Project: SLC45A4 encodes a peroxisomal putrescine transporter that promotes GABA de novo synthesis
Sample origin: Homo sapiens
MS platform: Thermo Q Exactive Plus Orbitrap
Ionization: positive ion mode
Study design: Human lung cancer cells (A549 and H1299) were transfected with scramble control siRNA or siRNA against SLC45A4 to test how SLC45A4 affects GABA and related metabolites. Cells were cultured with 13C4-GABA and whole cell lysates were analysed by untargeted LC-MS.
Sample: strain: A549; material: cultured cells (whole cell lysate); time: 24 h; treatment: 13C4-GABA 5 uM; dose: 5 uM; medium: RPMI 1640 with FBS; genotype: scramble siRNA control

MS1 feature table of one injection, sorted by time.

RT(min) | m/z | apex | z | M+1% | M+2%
8.96 | 356.075 | 8.7e4 | - | - | -
8.96 | 361.078 | 4.9e4 | - | - | -
8.97 | 409.045 | 1.3e5 | - | - | -
8.97 | 407.207 | 1.3e5 | - | - | -
8.97 | 478.323 | 1.3e5 | 1 | 26 | -
8.97 | 428.040 | 7.2e4 | - | - | -
8.97 | 444.004 | 6.0e4 | - | - | -
8.97 | 681.120 | 3.5e4 | - | - | -
8.97 | 450.292 | 3.1e4 | - | - | -
8.97 | 385.272 | 5.7e4 | - | - | -
8.97 | 697.084 | 5.3e4 | - | - | -
8.97 | 406.201 | 5.1e4 | - | - | -
8.98 | 139.123 | 1.0e5 | - | - | -
8.98 | 218.033 | 2.4e5 | - | - | -
8.99 | 464.307 | 8.2e4 | - | - | -
8.99 | 86.097 | 6.8e4 | - | - | -
9.00 | 289.992 | 3.6e4 | - | - | -
9.01 | 195.624 | 1.6e5 | - | - | -
9.01 | 368.019 | 1.5e5 | - | - | -
9.01 | 107.120 | 3.3e4 | - | - | -
9.01 | 234.613 | 3.3e4 | - | - | -
9.01 | 510.031 | 3.3e4 | - | - | -
9.02 | 450.022 | 1.3e5 | - | - | -
9.03 | 526.008 | 5.5e4 | - | - | -
9.03 | 88.040 | 4.1e4 | - | - | -
9.03 | 367.066 | 3.1e4 | - | - | -
9.03 | 374.036 | 1.1e5 | - | - | -
9.04 | 222.112 | 4.1e4 | - | - | -
9.06 | 183.024 | 6.4e4 | - | - | -
9.06 | 154.005 | 5.4e4 | - | - | -
9.06 | 257.099 | 3.2e4 | - | - | -
9.06 | 142.035 | 8.5e4 | - | - | -
9.08 | 253.994 | 4.3e4 | - | - | -
9.09 | 173.078 | 3.9e4 | - | - | -
9.10 | 532.026 | 3.4e4 | - | - | -
9.11 | 147.168 | 1.6e5 | - | - | -
9.11 | 180.109 | 3.2e4 | - | - | -
9.12 | 129.139 | 1.1e5 | - | - | -
9.12 | 182.026 | 6.6e4 | - | - | -
9.14 | 178.008 | 4.1e4 | - | - | -
9.16 | 185.021 | 2.0e5 | - | - | -
9.16 | 260.044 | 9.5e4 | - | - | -
9.16 | 340.996 | 4.7e4 | - | - | -
9.16 | 219.017 | 3.6e4 | - | - | -
9.18 | 143.995 | 7.7e4 | - | - | -
9.18 | 177.007 | 6.8e4 | - | - | -
9.21 | 198.989 | 1.2e5 | - | - | -
9.21 | 116.986 | 3.3e4 | - | - | -
9.22 | 206.027 | 1.2e5 | - | - | -
9.22 | 204.015 | 5.3e4 | - | - | -
9.22 | 299.970 | 6.5e4 | - | - | -
9.22 | 256.964 | 3.3e4 | - | - | -
9.23 | 404.992 | 6.1e4 | - | - | -
9.23 | 364.016 | 3.7e4 | - | - | -
9.24 | 98.976 | 2.8e5 | - | - | -
9.24 | 420.970 | 1.8e5 | 1 | 13 | -
9.24 | 141.005 | 1.6e5 | - | - | -
9.24 | 338.967 | 2.8e5 | - | - | -
9.24 | 297.990 | 1.6e5 | - | - | -
9.24 | 297.007 | 4.5e4 | - | - | -
9.25 | 496.956 | 6.1e4 | - | - | -
9.25 | 263.984 | 5.8e4 | - | - | -
9.26 | 322.989 | 5.8e4 | - | - | -
9.26 | 97.992 | 3.8e4 | - | - | -
9.27 | 379.993 | 8.5e4 | - | - | -
9.27 | 139.018 | 4.5e4 | - | - | -
9.27 | 239.018 | 3.8e4 | - | - | -
9.27 | 281.029 | 3.7e4 | - | - | -
9.28 | 255.980 | 7.5e4 | - | - | -
9.28 | 240.999 | 3.6e4 | - | - | -
9.29 | 170.165 | 8.2e4 | - | - | -
9.29 | 378.959 | 3.9e4 | - | - | -
9.29 | 502.973 | 6.2e4 | - | - | -
9.29 | 237.978 | 3.1e4 | - | - | -
9.30 | 296.956 | 3.3e4 | - | - | -
9.31 | 280.953 | 4.6e4 | - | - | -
9.35 | 320.896 | 5.3e4 | - | - | -
9.35 | 282.932 | 4.0e4 | - | - | -
9.36 | 344.984 | 1.8e5 | - | - | -
9.37 | 278.955 | 6.2e4 | - | - | -
9.38 | 129.102 | 2.2e5 | - | - | -
9.38 | 247.003 | 1.5e5 | - | - | -
9.41 | 219.097 | 4.6e4 | - | - | -
9.43 | 186.995 | 1.1e5 | - | - | -
9.45 | 426.987 | 8.3e4 | - | - | -
9.49 | 245.113 | 9.5e4 | - | - | -
9.49 | 112.095 | 3.4e4 | - | - | -
9.50 | 183.965 | 3.2e4 | - | - | -
9.51 | 208.169 | 3.3e4 | - | - | -
9.53 | 281.933 | 8.6e4 | - | - | -
9.53 | 260.001 | 7.2e4 | - | - | -
9.53 | 240.906 | 5.5e4 | - | - | -
9.53 | 322.909 | 8.8e4 | - | - | -
9.54 | 218.974 | 9.2e4 | - | - | -
9.54 | 246.923 | 5.2e4 | - | - | -
9.55 | 164.920 | 2.2e5 | - | - | -
9.55 | 259.951 | 1.3e5 | - | - | -
9.55 | 142.938 | 2.9e5 | - | - | -
9.57 | 136.078 | 5.7e4 | - | - | -
9.57 | 203.091 | 3.3e4 | - | - | -
9.59 | 279.914 | 3.3e4 | - | - | -
9.61 | 284.870 | 1.1e5 | - | - | -
9.61 | 274.959 | 6.3e4 | - | - | -
9.61 | 306.851 | 4.8e4 | - | - | -
9.61 | 262.888 | 1.5e5 | - | - | -
9.63 | 231.097 | 3.2e4 | - | - | -
9.67 | 348.070 | 5.0e4 | - | - | -
9.68 | 285.188 | 3.4e4 | - | - | -
9.70 | 652.052 | 1.5e5 | 1 | 20 | -
9.70 | 668.016 | 4.7e4 | - | - | -
9.70 | 158.117 | 3.5e4 | - | - | -
9.71 | 630.070 | 2.8e5 | 1 | 19 | -
9.71 | 204.086 | 1.8e5 | - | - | -
9.71 | 625.114 | 1.4e5 | 1 | 21 | -
9.71 | 646.034 | 6.0e4 | - | - | -
9.71 | 674.034 | 5.8e4 | - | - | -
9.71 | 422.035 | 5.1e4 | - | - | -
9.71 | 186.076 | 4.0e4 | - | - | -
9.71 | 138.055 | 4.7e4 | - | - | -
9.71 | 205.082 | 3.6e4 | - | - | -
9.71 | 229.198 | 3.1e4 | - | - | -
9.73 | 436.341 | 9.8e4 | - | - | -
9.76 | 431.384 | 1.1e5 | - | - | -
9.76 | 189.073 | 3.7e4 | - | - | -
9.77 | 332.561 | 8.5e4 | - | - | -
9.78 | 166.086 | 5.2e4 | - | - | -
9.79 | 702.062 | 4.3e4 | - | - | -
9.79 | 273.253 | 4.0e4 | - | - | -
9.79 | 784.064 | 8.7e4 | 1 | 26 | -
9.79 | 350.217 | 4.4e4 | - | - | -
9.80 | 708.079 | 1.2e5 | 1 | 25 | -
9.80 | 293.195 | 3.3e4 | - | - | -
9.80 | 464.307 | 3.3e4 | - | - | -
9.81 | 478.323 | 7.9e4 | - | - | -
9.81 | 168.154 | 6.3e4 | - | - | -
9.81 | 195.624 | 5.0e4 | - | - | -
9.81 | 176.084 | 3.5e4 | - | - | -
9.81 | 351.535 | 6.4e4 | - | - | -
9.82 | 437.345 | 3.3e4 | - | - | -
9.83 | 335.073 | 9.3e4 | - | - | -
9.83 | 175.119 | 6.2e4 | - | - | -
9.83 | 164.056 | 3.9e4 | - | - | -
9.87 | 191.066 | 5.8e4 | - | - | -
9.89 | 110.071 | 3.6e4 | - | - | -
9.90 | 170.117 | 5.6e4 | - | - | -
9.91 | 350.155 | 1.6e5 | 1 | 15 | -
9.91 | 349.061 | 1.2e5 | - | - | -
9.91 | 111.055 | 5.1e4 | - | - | -
9.91 | 447.028 | 3.8e4 | - | - | -
9.92 | 325.042 | 3.5e4 | - | - | -
9.94 | 371.043 | 5.1e4 | - | - | -
9.95 | 615.153 | 3.4e4 | - | - | -
9.98 | 112.051 | 4.1e4 | - | - | -
9.98 | 291.016 | 3.2e4 | - | - | -
9.99 | 234.025 | 1.5e5 | - | - | -
9.99 | 216.014 | 8.2e4 | - | - | -
9.99 | 237.996 | 7.8e4 | - | - | -
10.00 | 162.907 | 1.1e5 | - | - | -
10.01 | 584.088 | 2.9e5 | 1 | 18 | -
10.01 | 114.066 | 3.5e4 | - | - | -
10.01 | 589.043 | 1.5e5 | 1 | 20 | -
10.01 | 611.025 | 8.3e4 | - | - | -
10.01 | 605.008 | 3.1e4 | - | - | -
10.03 | 422.035 | 1.2e5 | - | - | -
10.03 | 405.009 | 1.1e5 | - | - | -
10.05 | 157.049 | 3.2e4 | - | - | -
10.06 | 384.207 | 3.4e4 | - | - | -
10.09 | 184.889 | 5.7e4 | - | - | -
10.10 | 279.920 | 6.2e4 | - | - | -
10.12 | 204.086 | 4.7e4 | - | - | -
10.15 | 232.169 | 3.3e4 | - | - | -
10.22 | 338.341 | 5.2e4 | - | - | -
10.23 | 198.185 | 4.2e4 | - | - | -
10.23 | 156.948 | 3.3e4 | - | - | -
10.26 | 265.955 | 5.8e4 | - | - | -
10.29 | 286.942 | 6.2e4 | - | - | -
10.29 | 107.967 | 6.8e4 | - | - | -
10.31 | 210.956 | 3.3e4 | - | - | -
10.32 | 144.927 | 9.5e4 | - | - | -
10.32 | 234.917 | 5.2e4 | - | - | -
10.32 | 502.973 | 3.9e4 | - | - | -
10.34 | 302.973 | 1.6e5 | - | - | -
10.35 | 168.946 | 1.2e5 | - | - | -
10.35 | 250.949 | 3.2e4 | - | - | -
10.35 | 226.987 | 4.6e4 | - | - | -
10.35 | 337.104 | 3.7e4 | - | - | -
10.36 | 378.959 | 3.8e4 | - | - | -
10.37 | 224.979 | 3.3e4 | - | - | -
10.39 | 244.932 | 3.7e4 | - | - | -
10.41 | 186.112 | 4.4e4 | - | - | -
10.42 | 306.093 | 4.3e4 | - | - | -
10.47 | 170.057 | 1.1e5 | - | - | -
10.47 | 450.018 | 4.4e4 | - | - | -
10.52 | 297.907 | 3.2e4 | - | - | -
10.55 | 428.036 | 1.2e5 | - | - | -
10.55 | 398.904 | 3.3e4 | - | - | -
10.58 | 262.897 | 6.9e4 | - | - | -
10.62 | 249.071 | 6.1e4 | - | - | -
10.70 | 203.150 | 4.6e4 | - | - | -
10.72 | 156.042 | 1.6e5 | - | - | -
